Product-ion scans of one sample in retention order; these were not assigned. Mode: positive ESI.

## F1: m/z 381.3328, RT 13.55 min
109.1002 : 541
158.9647 : 656
159.1127 : 506
176.0335 : 610
197.1173 : 506
226.9446 : 587
241.0969 : 529
243.9358 : 541
248.1438 : 495
301.2880 : 541
324.3323 : 564
340.3566 : 529
346.2824 : 391
347.2942 : 403
358.8830 : 714
362.2880 : 552
364.2072 : 483
367.3581 : 587
379.2788 : 817
379.3098 : 552
379.6782 : 575
381.3319 : 10000

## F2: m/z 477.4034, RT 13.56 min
165.0567 : 314
169.1005 : 267
172.1070 : 314
216.9232 : 257
228.2298 : 519
233.1628 : 319
256.2616 : 776
284.3092 : 339
286.2296 : 339
312.3401 : 288
345.2278 : 262
435.2782 : 273
435.3322 : 334
437.2917 : 262
437.3336 : 262
449.2905 : 345
474.0402 : 288
474.3437 : 273
475.1013 : 740
475.3252 : 1460
475.3856 : 2031
477.4003 : 10000

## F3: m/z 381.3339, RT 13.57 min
107.9619 : 619
146.0545 : 486
170.0868 : 810
175.9569 : 589
185.8982 : 471
259.1064 : 604
265.0668 : 721
272.1150 : 619
294.3128 : 781
314.8297 : 648
323.3182 : 442
334.3473 : 427
335.8628 : 457
341.1685 : 486
341.1942 : 604
342.2464 : 604
364.2756 : 560
364.3174 : 721
366.1431 : 692
378.3144 : 589
379.3796 : 501
381.3318 : 10000

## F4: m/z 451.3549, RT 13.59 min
120.9904 : 1058
140.1483 : 1141
145.0605 : 1349
177.0092 : 1245
187.0206 : 1370
204.0992 : 1224
224.1739 : 913
227.1726 : 1349
239.1602 : 1307
279.2092 : 975
282.2858 : 1266
320.0813 : 1017
365.2906 : 1058
394.2173 : 934
408.4261 : 1307
419.3333 : 1121
434.3860 : 1494
448.3737 : 2676
449.2432 : 996
449.3540 : 2013
449.3991 : 1453
451.3548 : 10000

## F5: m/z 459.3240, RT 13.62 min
116.0659 : 2269
151.1468 : 1842
158.9649 : 1547
160.1161 : 2106
196.1157 : 2040
220.1665 : 1677
226.9539 : 1710
256.0435 : 1842
294.2824 : 2007
387.2664 : 1743
389.3370 : 1514
393.1910 : 1677
415.2925 : 1611
417.2781 : 2434
419.2766 : 1710
421.3452 : 1677
456.2657 : 2401
457.2184 : 1644
457.2652 : 1547
457.3097 : 2927
457.3567 : 1481
459.3243 : 10000

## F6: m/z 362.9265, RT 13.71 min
97.1017 : 1489
100.0776 : 1428
109.1042 : 898
116.1107 : 1061
150.1255 : 1306
158.9631 : 1775
168.8184 : 816
172.1706 : 919
173.0780 : 1143
186.1858 : 980
226.9509 : 3042
227.9530 : 980
228.2626 : 980
267.2615 : 1224
284.2953 : 10000
285.2975 : 857
301.1220 : 919
301.1738 : 878
320.2591 : 1041
326.2560 : 1653
360.9972 : 1122
361.2581 : 898

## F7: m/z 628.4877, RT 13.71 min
105.0658 : 545
136.1137 : 555
150.1272 : 1071
151.1284 : 583
158.9606 : 583
173.0858 : 679
184.2026 : 851
236.0677 : 545
309.1839 : 574
311.3117 : 621
322.0602 : 669
324.2067 : 593
324.3285 : 621
347.9842 : 555
485.3843 : 621
560.4991 : 10000
561.5017 : 3892
562.5044 : 1166
593.5177 : 564
608.5204 : 602
625.5381 : 698
626.5733 : 908

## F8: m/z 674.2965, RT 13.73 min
136.1123 : 809
150.1297 : 1125
151.1320 : 821
156.1372 : 2356
178.1257 : 1090
210.0925 : 1935
228.2304 : 5933
229.2340 : 1782
250.1265 : 997
259.1086 : 1020
282.0942 : 5605
314.0682 : 6401
315.0660 : 844
316.0559 : 786
336.9361 : 762
346.0360 : 903
472.9085 : 774
671.4097 : 880
671.5009 : 1406
672.4814 : 6660
672.6110 : 833
674.2941 : 10000

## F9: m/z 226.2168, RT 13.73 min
100.0737 : 995
117.9732 : 825
128.1421 : 853
158.9643 : 882
166.0657 : 327
167.1436 : 882
167.1857 : 598
184.1036 : 853
184.2035 : 583
196.1685 : 967
197.1034 : 782
208.1623 : 868
210.1079 : 853
211.1159 : 512
223.1412 : 598
224.1978 : 555
226.2178 : 10000

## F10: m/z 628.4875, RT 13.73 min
121.1021 : 374
139.1135 : 395
150.1287 : 685
151.1271 : 429
172.1107 : 429
189.1376 : 408
314.2792 : 484
326.2805 : 699
420.8998 : 478
425.0748 : 664
428.2524 : 429
479.3573 : 498
510.4201 : 408
560.5015 : 10000
561.5041 : 4546
562.5025 : 754
582.4816 : 395
588.4797 : 408
625.4208 : 395
625.6658 : 692
626.4218 : 401
626.5664 : 498

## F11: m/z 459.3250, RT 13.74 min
168.0025 : 3242
212.9677 : 2856
226.9571 : 2913
231.1161 : 2803
233.1234 : 4175
256.9614 : 3845
260.9228 : 3406
264.1475 : 4011
264.2445 : 3735
268.2159 : 3625
283.1672 : 3022
327.2709 : 2966
360.1737 : 2913
381.3749 : 2966
392.2284 : 4614
431.3345 : 3242
456.3204 : 2913
457.2859 : 6099
457.3139 : 3462
457.4024 : 4121
457.4555 : 5166
459.3192 : 10000

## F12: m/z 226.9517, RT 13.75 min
97.1038 : 6885
98.9620 : 4675
100.0817 : 6755
111.0820 : 6365
117.9625 : 6625
123.1123 : 6625
142.1606 : 7145
143.9603 : 5195
157.0885 : 7015
161.9686 : 4805
166.1607 : 7925
167.1421 : 7795
183.0958 : 7405
184.2010 : 2988
184.9824 : 10000
185.1042 : 6105
199.1288 : 9740
210.1052 : 6365

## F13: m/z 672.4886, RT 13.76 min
116.0552 : 1145
135.0029 : 1914
136.1138 : 1846
150.1272 : 2188
156.1422 : 1777
207.1158 : 1077
228.2317 : 7007
229.0394 : 1111
247.0638 : 1111
276.2742 : 1042
282.0976 : 1709
283.2813 : 1008
314.0621 : 2358
371.3026 : 1008
427.2512 : 1829
602.5078 : 1145
629.4532 : 1128
650.7941 : 1248
669.6288 : 1145
670.0488 : 1982
670.4720 : 1504
672.4820 : 10000

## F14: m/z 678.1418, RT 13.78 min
116.0524 : 1825
150.1258 : 3022
156.1407 : 2717
172.1149 : 2292
206.0087 : 9390
237.9840 : 1968
238.9790 : 1339
259.1164 : 1318
291.2281 : 1440
314.0722 : 1886
379.1489 : 3691
380.1570 : 2150
409.0911 : 1907
443.0277 : 1339
504.9946 : 2354
513.1445 : 1481
674.4844 : 1785
675.3004 : 1481
675.5692 : 2048
676.3018 : 2069
676.4982 : 1359
678.1445 : 10000

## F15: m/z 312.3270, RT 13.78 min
112.1143 : 1257
150.1307 : 938
195.0915 : 619
241.0911 : 844
268.3014 : 769
298.1256 : 638
310.1582 : 1050
310.2563 : 638
310.3092 : 844
312.3248 : 10000

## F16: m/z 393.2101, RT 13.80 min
119.0915 : 1060
121.1002 : 1229
129.9872 : 814
149.0160 : 860
158.9650 : 614
161.1353 : 676
167.9940 : 707
184.8932 : 906
235.9430 : 753
236.2335 : 538
309.2582 : 584
309.9901 : 753
314.2550 : 614
326.3000 : 660
339.1101 : 676
376.2084 : 538
379.2176 : 737
390.3682 : 660
391.2049 : 753
391.3051 : 676
391.3783 : 1306
393.2065 : 10000

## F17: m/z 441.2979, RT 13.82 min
156.9838 : 589
172.1187 : 814
190.1281 : 786
191.0623 : 715
201.1588 : 800
226.9539 : 645
237.0568 : 659
268.2845 : 659
282.2806 : 800
283.0870 : 715
295.1229 : 771
395.3368 : 715
401.0172 : 757
402.3678 : 617
433.8557 : 687
438.3050 : 715
438.3817 : 687
438.4233 : 645
439.2614 : 898
439.3749 : 10000
439.7620 : 800
441.2985 : 6748

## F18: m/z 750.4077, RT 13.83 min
120.9687 : 433
124.9378 : 414
145.9962 : 452
150.1262 : 557
151.1308 : 363
164.0093 : 630
589.5513 : 352
616.5699 : 302
631.4254 : 294
653.3214 : 286
693.3486 : 572
694.3566 : 893
695.3555 : 518
696.3557 : 433
709.3801 : 10000
710.3832 : 4565
710.5174 : 332
711.3809 : 5537
712.3826 : 1797
713.3756 : 410
747.8497 : 410
748.5228 : 1229

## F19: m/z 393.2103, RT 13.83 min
121.1044 : 643
157.1010 : 1184
158.8018 : 818
158.9674 : 717
164.0153 : 717
165.1642 : 570
191.0155 : 862
221.0889 : 643
226.9489 : 1550
253.1950 : 541
263.1685 : 541
265.1935 : 936
324.0388 : 629
335.8960 : 585
350.3015 : 746
390.3666 : 818
391.1770 : 804
391.2046 : 1184
391.2830 : 746
391.3188 : 1009
391.3739 : 629
393.2105 : 10000

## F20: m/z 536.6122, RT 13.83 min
107.0870 : 997
144.0867 : 914
196.2077 : 1213
264.2675 : 7012
265.2681 : 1312
265.2939 : 1030
270.3141 : 964
282.2826 : 2856
284.2938 : 1810
300.2805 : 847
490.5054 : 1378
491.4252 : 1677
492.2493 : 1047
492.5805 : 1694
495.3684 : 1229
498.3794 : 980
502.5039 : 1628
520.5072 : 4368
521.5261 : 897
533.3333 : 1279
533.3743 : 1412
536.6116 : 10000

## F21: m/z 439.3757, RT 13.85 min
135.0049 : 301
147.1147 : 349
149.1105 : 325
150.1208 : 325
174.1344 : 349
175.1448 : 289
249.8019 : 343
266.1826 : 289
273.2126 : 307
281.2614 : 295
283.2107 : 343
312.2784 : 313
369.1233 : 392
369.2380 : 343
379.2091 : 313
380.3579 : 301
398.3761 : 380
423.3571 : 337
435.2907 : 319
437.2373 : 356
437.3564 : 1373
439.3748 : 10000

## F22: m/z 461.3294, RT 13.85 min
136.0195 : 613
150.0364 : 643
167.9929 : 634
177.0478 : 7983
178.0483 : 1197
179.0431 : 246
179.1418 : 292
191.1804 : 271
195.0583 : 10000
196.0614 : 1561
197.0551 : 438
226.9512 : 334
296.2988 : 409
311.2926 : 910
312.2874 : 296
420.3378 : 259
443.3102 : 459
444.3092 : 346
456.1674 : 242
459.3203 : 564
459.3681 : 459
459.4223 : 321

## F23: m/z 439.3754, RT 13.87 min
95.0845 : 1037
129.9892 : 1544
132.1012 : 1037
167.9921 : 1221
172.1133 : 1175
197.1285 : 1245
255.2065 : 1060
282.2682 : 2097
283.2810 : 1383
300.3009 : 1360
380.3488 : 1521
393.3998 : 1267
395.2889 : 1383
401.0192 : 1936
407.3167 : 1221
428.2647 : 1175
436.4018 : 1106
437.1778 : 1290
437.2351 : 3250
437.4041 : 1175
437.6935 : 1843
439.3706 : 10000

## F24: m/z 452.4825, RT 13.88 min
100.0737 : 531
134.9990 : 511
172.1143 : 844
215.2566 : 552
228.2342 : 2156
229.2290 : 469
247.0197 : 635
257.2638 : 1042
260.9453 : 479
268.9627 : 469
274.2894 : 531
281.2147 : 562
315.1971 : 615
317.2108 : 458
324.2320 : 625
371.2868 : 511
394.3398 : 583
413.0038 : 469
419.3251 : 500
422.3913 : 500
450.3986 : 896
452.4793 : 10000

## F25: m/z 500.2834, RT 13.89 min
108.0800 : 582
115.9695 : 547
150.1332 : 486
152.1170 : 955
172.1226 : 955
226.9512 : 2023
232.8897 : 590
280.1461 : 495
310.3086 : 2596
311.3089 : 1293
362.9308 : 495
418.2852 : 972
455.4203 : 738
459.3228 : 1224
461.3407 : 3481
462.3484 : 877
463.3591 : 790
470.9419 : 478
497.5775 : 764
498.4032 : 1103
498.5060 : 825
500.2820 : 10000

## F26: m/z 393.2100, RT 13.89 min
106.0659 : 426
107.9662 : 383
134.0974 : 10000
135.0981 : 911
145.0415 : 503
148.1136 : 375
158.9599 : 503
167.0856 : 392
170.0943 : 528
197.9819 : 392
209.1313 : 468
226.9463 : 861
237.1427 : 383
264.2610 : 468
282.2301 : 375
322.2525 : 3237
323.2588 : 2045
324.2656 : 1005
337.2763 : 434
378.3188 : 417
390.3825 : 460
393.2101 : 3425

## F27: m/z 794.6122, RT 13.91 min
135.1033 : 2369
150.1278 : 3276
151.1322 : 1310
158.9701 : 2023
173.0784 : 1272
173.1308 : 1137
217.1038 : 1926
226.9508 : 3950
228.9613 : 1060
286.1561 : 1176
398.3542 : 1580
484.3226 : 1060
588.5269 : 1542
592.4676 : 1060
611.4466 : 1194
709.3903 : 1137
711.3803 : 1426
713.3948 : 1233
724.5263 : 1098
791.5392 : 1118
792.8446 : 1194
794.6088 : 10000

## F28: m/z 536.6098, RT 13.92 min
102.0907 : 916
150.1272 : 1678
158.9625 : 966
214.2158 : 1102
233.9114 : 932
256.2636 : 966
264.2673 : 3101
265.9818 : 1339
269.2211 : 932
270.2834 : 966
270.9841 : 1119
282.2772 : 1339
284.2872 : 916
394.8861 : 949
520.5042 : 1475
533.4210 : 983
533.4874 : 1254
534.3934 : 1288
534.4438 : 1406
534.5054 : 2255
534.5874 : 2068
536.6096 : 10000

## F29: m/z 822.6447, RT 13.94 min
117.0542 : 928
146.9797 : 884
150.1308 : 1276
152.0780 : 986
158.9674 : 1261
184.0769 : 870
199.2215 : 870
217.1077 : 2058
264.2573 : 797
326.3357 : 826
326.8212 : 812
394.3486 : 1261
467.3122 : 942
484.3233 : 1000
492.5502 : 1580
779.5740 : 913
780.5856 : 928
784.7169 : 870
786.0108 : 1377
819.6967 : 855
820.6917 : 1174
822.6423 : 10000

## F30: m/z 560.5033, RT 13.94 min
118.0468 : 1499
136.1128 : 1241
145.1038 : 1288
150.1278 : 2295
158.9674 : 1288
226.9479 : 1335
256.2588 : 1897
265.9491 : 1265
325.1468 : 1311
326.1562 : 1335
370.1644 : 1194
394.3402 : 1194
459.2846 : 1241
530.0062 : 1382
557.4011 : 1265
557.4379 : 1593
557.5663 : 1476
558.1586 : 1288
558.3683 : 1874
558.4394 : 2435
558.5004 : 3044
560.5010 : 10000

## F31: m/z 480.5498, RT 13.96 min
116.0509 : 727
144.0820 : 823
159.1130 : 768
226.9599 : 809
240.2319 : 2181
241.2376 : 1619
242.2478 : 1221
242.2946 : 988
243.2528 : 686
277.1714 : 754
310.3093 : 1097
311.3096 : 809
312.3033 : 837
342.3021 : 768
343.1384 : 850
439.3615 : 905
441.3163 : 768
443.3300 : 864
477.2994 : 1193
478.3625 : 699
478.4030 : 1083
480.5490 : 10000

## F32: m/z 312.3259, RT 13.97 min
107.9703 : 786
129.0585 : 947
172.1239 : 1132
175.9518 : 439
226.1182 : 786
228.9521 : 762
264.2738 : 831
271.1346 : 1063
284.1462 : 1362
297.1332 : 716
298.1393 : 1293
310.1448 : 1108
310.2072 : 1039
310.2668 : 716
310.3083 : 1132
312.3269 : 10000

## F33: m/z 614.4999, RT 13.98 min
150.1274 : 3718
282.2786 : 2123
283.2803 : 948
300.2881 : 1455
307.2664 : 733
310.3106 : 3071
311.3227 : 787
312.3260 : 10000
313.3279 : 2145
314.3239 : 733
328.3158 : 1142
454.4652 : 743
471.2444 : 733
566.5522 : 1940
567.3226 : 733
567.5512 : 2576
568.5630 : 1013
597.4675 : 743
611.4501 : 1250
612.4468 : 884
612.5567 : 1337
614.4966 : 8188

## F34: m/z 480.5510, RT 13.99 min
133.1005 : 618
212.1613 : 586
215.1080 : 513
216.9186 : 733
217.1121 : 681
240.2351 : 681
242.2389 : 618
268.2977 : 524
280.3014 : 555
311.2668 : 555
311.3185 : 1089
311.3651 : 534
313.2221 : 628
336.3778 : 555
421.3455 : 618
440.1713 : 555
441.3078 : 712
443.3336 : 524
477.3296 : 534
478.4438 : 1832
478.5387 : 932
480.5461 : 10000

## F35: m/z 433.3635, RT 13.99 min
158.9632 : 2319
167.9963 : 1914
168.9921 : 1194
184.8905 : 923
195.0637 : 878
226.9504 : 2274
232.8958 : 1644
256.0756 : 1306
296.2387 : 1261
298.8580 : 1149
320.8667 : 1216
320.9012 : 1306
321.8645 : 946
364.2041 : 1442
374.3500 : 901
377.3634 : 1036
403.2907 : 991
415.3536 : 1216
430.3499 : 1396
431.2482 : 901
431.3485 : 1036
433.3633 : 10000

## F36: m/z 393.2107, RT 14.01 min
134.0958 : 623
151.1322 : 543
217.1121 : 543
220.2110 : 424
226.9500 : 795
255.9259 : 517
278.2992 : 742
322.2591 : 1232
323.2570 : 636
335.2619 : 477
336.2720 : 517
350.2943 : 795
354.9583 : 437
355.2509 : 556
376.3898 : 742
393.2090 : 10000

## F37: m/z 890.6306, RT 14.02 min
150.1275 : 2864
173.0758 : 782
217.0945 : 1080
226.9505 : 2207
294.9351 : 1127
371.3795 : 1080
469.2675 : 892
507.3948 : 829
534.3176 : 1127
558.2484 : 876
613.4757 : 939
625.8559 : 1033
660.5942 : 876
711.5886 : 782
750.7893 : 986
775.6620 : 876
822.6364 : 10000
823.6470 : 5103
824.6479 : 1315
887.6526 : 3442
888.5884 : 1471
888.6606 : 3442

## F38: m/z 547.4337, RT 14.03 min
150.1269 : 5630
151.1348 : 3303
173.0759 : 2651
201.1252 : 2698
248.2448 : 2883
253.0592 : 2791
282.2776 : 2559
284.9057 : 2465
298.3400 : 3813
393.3533 : 2883
411.3764 : 2883
413.1989 : 2744
414.2028 : 2976
458.4454 : 2605
478.5133 : 3069
479.3103 : 2512
544.2776 : 3442
544.4749 : 2976
545.3704 : 3860
545.4993 : 9067
545.5571 : 3999
547.4376 : 10000

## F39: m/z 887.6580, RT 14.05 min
150.1278 : 3147
172.1162 : 1449
184.8905 : 1139
217.1104 : 1221
226.9540 : 1242
237.0570 : 1097
242.8527 : 1180
255.0575 : 1118
449.2702 : 1139
472.3424 : 1284
500.2608 : 1097
534.3452 : 1180
549.2939 : 1077
591.5184 : 1242
630.9596 : 1221
663.4175 : 1345
776.5469 : 1884
822.6400 : 10000
823.6401 : 2008
824.6492 : 1221
844.6330 : 1511
887.6561 : 7393

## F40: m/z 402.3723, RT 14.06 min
117.0555 : 1084
119.0828 : 1259
122.0283 : 1311
129.9917 : 787
131.0763 : 1136
132.0838 : 1975
132.9881 : 1381
133.0902 : 1696
134.0851 : 857
136.1138 : 997
150.0906 : 3076
151.0942 : 961
214.9592 : 1084
248.9098 : 804
262.1591 : 804
265.9688 : 822
279.2130 : 1189
311.1580 : 979
362.9174 : 822
388.3092 : 787
400.3875 : 1031
402.3703 : 10000

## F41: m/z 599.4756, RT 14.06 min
150.1278 : 4985
158.9745 : 1635
196.1074 : 1663
200.9544 : 1826
223.1266 : 2180
226.9470 : 3105
265.0478 : 1744
273.2592 : 1608
284.2930 : 2262
311.1573 : 1798
431.1739 : 1689
492.5544 : 1635
555.4587 : 2017
563.3242 : 1663
568.4609 : 1771
596.4397 : 2507
596.4951 : 3132
596.6011 : 2397
597.4602 : 3652
597.5080 : 2098
597.6343 : 2561
599.4695 : 10000

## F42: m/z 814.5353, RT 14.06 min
135.0977 : 351
136.1137 : 741
150.1274 : 10000
151.1294 : 1655
152.1346 : 306
172.1136 : 400
173.1150 : 326
184.0760 : 529
216.9236 : 489
396.1764 : 306
492.5611 : 489
494.5589 : 370
552.5124 : 301
554.4606 : 430
556.3268 : 321
619.5190 : 415
632.6104 : 306
776.5597 : 390
777.5681 : 435
810.5805 : 346
812.6121 : 321
814.5312 : 1398

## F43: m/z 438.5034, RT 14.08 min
135.0037 : 689
135.0823 : 939
135.1147 : 836
162.1320 : 880
168.9975 : 806
200.9753 : 997
234.1484 : 1027
242.2865 : 674
289.1937 : 718
359.3735 : 689
397.2780 : 762
401.0234 : 968
420.3571 : 733
421.4391 : 923
432.7701 : 645
435.7603 : 850
436.2298 : 821
436.2975 : 689
436.3982 : 2361
436.4418 : 704
436.9451 : 923
438.4973 : 10000

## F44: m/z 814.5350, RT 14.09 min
116.0530 : 671
120.0837 : 1036
135.1038 : 825
136.1113 : 801
144.0628 : 671
146.9797 : 836
150.1276 : 10000
151.1302 : 2815
156.1395 : 671
172.1108 : 765
184.0750 : 825
217.1090 : 1484
321.1541 : 683
336.9252 : 813
492.5422 : 860
554.4745 : 1437
661.2075 : 707
721.4752 : 695
775.5686 : 1190
812.5483 : 813
812.5948 : 1331
814.5322 : 2333

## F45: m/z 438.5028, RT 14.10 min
120.0794 : 676
159.1129 : 955
167.9948 : 837
169.9895 : 1469
173.1358 : 778
184.1307 : 705
210.1254 : 705
217.1032 : 720
239.1481 : 690
240.0939 : 925
256.1869 : 807
269.2242 : 778
282.0633 : 676
286.3073 : 749
301.0016 : 911
325.1001 : 764
352.4055 : 690
421.3493 : 822
435.3492 : 807
436.2099 : 734
436.3571 : 1146
438.5031 : 10000

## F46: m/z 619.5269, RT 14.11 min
116.0526 : 3447
125.9899 : 2449
150.1284 : 5312
151.1313 : 3552
173.0730 : 3276
312.3244 : 4346
313.3277 : 4448
349.9663 : 3035
372.1927 : 2483
393.9648 : 3999
414.3724 : 3035
455.9847 : 3069
475.9932 : 4932
477.9914 : 2759
540.0030 : 7861
558.0139 : 3965
573.4536 : 2551
616.5017 : 10000
616.5660 : 3794
617.4728 : 8931
617.5548 : 3103
619.5225 : 6758

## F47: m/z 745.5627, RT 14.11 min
150.1273 : 10000
151.1302 : 1483
156.1356 : 1578
158.9598 : 2296
167.9805 : 1770
200.9515 : 1436
217.1043 : 1531
226.9492 : 2632
239.9613 : 1364
304.2734 : 1388
308.2868 : 1436
429.3365 : 1316
461.3683 : 1411
521.5775 : 1483
620.5152 : 1316
641.3395 : 1555
676.3336 : 1364
701.5527 : 1339
741.5565 : 1339
743.7217 : 1411
743.9980 : 1698
745.5573 : 4497

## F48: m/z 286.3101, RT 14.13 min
217.1048 : 1089
218.9191 : 961
239.1450 : 1324
240.2666 : 919
268.3073 : 790
270.1196 : 1218
284.1561 : 854
284.2199 : 1004
284.3191 : 1111
286.3101 : 10000

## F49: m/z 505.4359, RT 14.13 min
168.0954 : 359
179.1765 : 301
213.9215 : 327
266.9659 : 327
284.3272 : 317
310.3119 : 580
323.9528 : 322
364.2114 : 343
382.3162 : 301
463.3568 : 623
464.3595 : 623
465.3710 : 628
466.1856 : 332
466.3787 : 385
467.3973 : 602
468.2007 : 364
475.3758 : 296
502.4403 : 681
503.3486 : 375
503.4146 : 332
503.5266 : 406
505.4327 : 10000

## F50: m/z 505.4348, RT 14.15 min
132.9856 : 315
172.1177 : 477
216.9154 : 305
297.0884 : 391
301.0015 : 300
309.9897 : 330
310.3066 : 726
311.3251 : 320
322.3428 : 294
332.2474 : 320
374.2880 : 325
437.2360 : 421
461.3319 : 376
461.3792 : 411
463.3583 : 1046
464.3549 : 690
465.3649 : 482
481.7307 : 345
502.4443 : 370
503.3597 : 315
503.4370 : 1559
505.4332 : 10000

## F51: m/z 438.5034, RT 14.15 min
107.0828 : 340
158.9723 : 386
169.9868 : 366
200.1523 : 284
212.2394 : 330
214.2490 : 630
228.9549 : 315
240.0845 : 279
241.1928 : 300
255.2066 : 274
280.2978 : 340
284.2869 : 533
304.9721 : 345
372.1695 : 300
392.1930 : 335
405.3632 : 325
421.3432 : 554
424.4062 : 284
436.2339 : 406
436.3026 : 325
436.3805 : 777
438.5026 : 10000

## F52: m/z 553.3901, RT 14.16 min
129.9870 : 721
165.9839 : 708
226.9490 : 1087
255.2892 : 885
264.2639 : 721
282.3049 : 721
289.2478 : 708
298.3502 : 822
312.2433 : 733
385.2284 : 885
429.3157 : 809
502.5508 : 822
512.1850 : 784
513.4080 : 1289
518.5184 : 733
530.4184 : 746
550.5309 : 1404
550.6246 : 10000
551.3638 : 1113
551.5483 : 1087
551.6315 : 7041
553.3901 : 4614

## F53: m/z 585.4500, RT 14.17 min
116.0552 : 419
133.1051 : 337
150.1272 : 1351
172.1165 : 247
204.1079 : 270
228.1487 : 274
282.2752 : 243
282.3141 : 266
284.2895 : 537
305.1524 : 247
529.3767 : 627
530.4018 : 286
541.4450 : 447
547.2944 : 243
576.7755 : 251
582.5148 : 333
582.6018 : 259
583.2770 : 290
583.4249 : 686
583.4846 : 266
583.5048 : 310
585.4479 : 10000

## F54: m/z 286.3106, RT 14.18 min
135.0014 : 890
136.1067 : 603
187.0480 : 784
191.1778 : 709
218.9104 : 453
233.1448 : 890
239.1420 : 966
243.8739 : 528
272.1120 : 588
284.2993 : 1237
284.3260 : 739
286.3097 : 10000

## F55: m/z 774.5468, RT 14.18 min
134.0965 : 1149
150.1272 : 10000
151.1277 : 3267
167.1344 : 1307
179.0061 : 1149
184.8850 : 1228
192.0760 : 1168
226.9502 : 1505
234.2035 : 1050
256.2633 : 3169
274.2864 : 1228
277.1247 : 1109
333.9438 : 1069
404.9268 : 1050
504.2434 : 1050
506.8657 : 1129
541.4623 : 1228
771.5190 : 1842
771.6704 : 1960
772.4763 : 1050
772.5803 : 1129
774.5511 : 5801

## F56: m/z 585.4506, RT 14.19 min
107.9703 : 320
150.1274 : 1862
172.1135 : 320
175.0686 : 585
217.1033 : 432
273.1637 : 320
301.1744 : 407
328.0349 : 315
421.2801 : 371
490.4143 : 326
511.3698 : 356
527.4515 : 315
529.3784 : 773
530.3841 : 371
531.3793 : 448
544.5314 : 356
582.5014 : 397
582.6136 : 417
583.4413 : 1653
583.4965 : 448
583.5848 : 361
585.4464 : 10000

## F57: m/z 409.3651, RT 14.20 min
156.1396 : 456
166.0812 : 473
187.1243 : 473
188.1575 : 517
210.1341 : 421
213.1568 : 464
242.1893 : 447
268.2129 : 403
271.2395 : 403
284.2435 : 464
316.0992 : 412
337.1886 : 403
343.2196 : 473
366.2121 : 429
380.9207 : 535
393.3451 : 561
394.3562 : 447
404.4985 : 438
407.1084 : 421
407.2209 : 596
407.3398 : 718
409.3641 : 10000

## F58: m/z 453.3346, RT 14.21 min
95.0866 : 2105
121.0979 : 2806
132.9862 : 2017
137.1326 : 1813
149.1326 : 1725
160.1087 : 1725
167.9964 : 2017
184.8879 : 1725
187.0371 : 10000
188.1711 : 1871
205.0844 : 1901
237.1121 : 2017
270.3160 : 1901
310.3089 : 1725
365.3177 : 1754
385.3030 : 2573
435.4864 : 1783
450.3452 : 2982
450.4065 : 4386
450.5111 : 1930
451.4137 : 6284
453.3341 : 6343

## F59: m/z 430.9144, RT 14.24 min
90.9788 : 1703
116.0573 : 1324
118.0683 : 1243
150.1268 : 1649
158.9641 : 2271
165.0900 : 3298
166.0939 : 1541
167.9965 : 2974
172.1186 : 1730
205.1242 : 1243
226.9534 : 8540
227.9563 : 1567
236.9863 : 1541
284.1595 : 1946
376.3045 : 1514
390.3712 : 10000
391.3804 : 1621
399.2082 : 1432
428.3350 : 2189
429.2623 : 1865
429.3218 : 4082
429.3837 : 5786

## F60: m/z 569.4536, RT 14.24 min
150.1266 : 4321
171.0550 : 1902
224.1324 : 1549
226.9501 : 2174
247.9215 : 1984
254.2823 : 1820
266.9756 : 1603
268.3073 : 1875
310.3093 : 1631
311.2924 : 2664
331.3376 : 1793
362.9257 : 3506
385.3027 : 1576
430.9091 : 1603
503.3900 : 1631
528.1841 : 1658
566.4743 : 3586
566.5657 : 4512
567.4150 : 3723
567.4521 : 2418
567.5720 : 4211
569.4561 : 10000

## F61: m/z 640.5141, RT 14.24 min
136.1103 : 1561
150.1270 : 7329
151.1314 : 1561
281.1482 : 1663
294.2823 : 1914
311.3039 : 1763
338.3438 : 10000
339.3451 : 5869
355.2693 : 1814
371.3216 : 1838
436.2189 : 1587
574.5239 : 1688
597.4617 : 4409
599.4761 : 2620
600.4800 : 3401
601.5023 : 2091
621.5984 : 1587
637.5428 : 2795
638.5663 : 2644
638.6036 : 2444
638.6685 : 2241
640.5175 : 8008

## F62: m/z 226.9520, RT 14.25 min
123.1055 : 4507
128.1411 : 4096
129.1488 : 4751
140.9552 : 5162
142.1546 : 5489
158.0952 : 5079
158.9633 : 7210
170.0802 : 3360
181.0808 : 4345
183.0896 : 10000
184.2059 : 4345
210.1136 : 3033
212.1291 : 3933

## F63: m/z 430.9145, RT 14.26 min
122.0237 : 1113
130.1549 : 1835
131.0852 : 1093
135.1146 : 1176
150.1281 : 1505
158.9636 : 3711
165.1001 : 1320
167.9921 : 2000
172.1185 : 1010
184.8902 : 1072
189.0811 : 1382
215.1339 : 1072
226.9511 : 10000
227.9563 : 969
386.6866 : 1031
390.3679 : 3176
391.3740 : 1649
401.2982 : 1155
414.4246 : 928
428.3336 : 1155
429.3227 : 2351
429.3864 : 3401

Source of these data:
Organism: Actinomyces sp. XH001
MS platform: maXis
Preparation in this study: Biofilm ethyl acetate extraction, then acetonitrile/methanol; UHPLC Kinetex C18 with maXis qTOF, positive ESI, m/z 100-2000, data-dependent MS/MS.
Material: biofilm extract
Dataset: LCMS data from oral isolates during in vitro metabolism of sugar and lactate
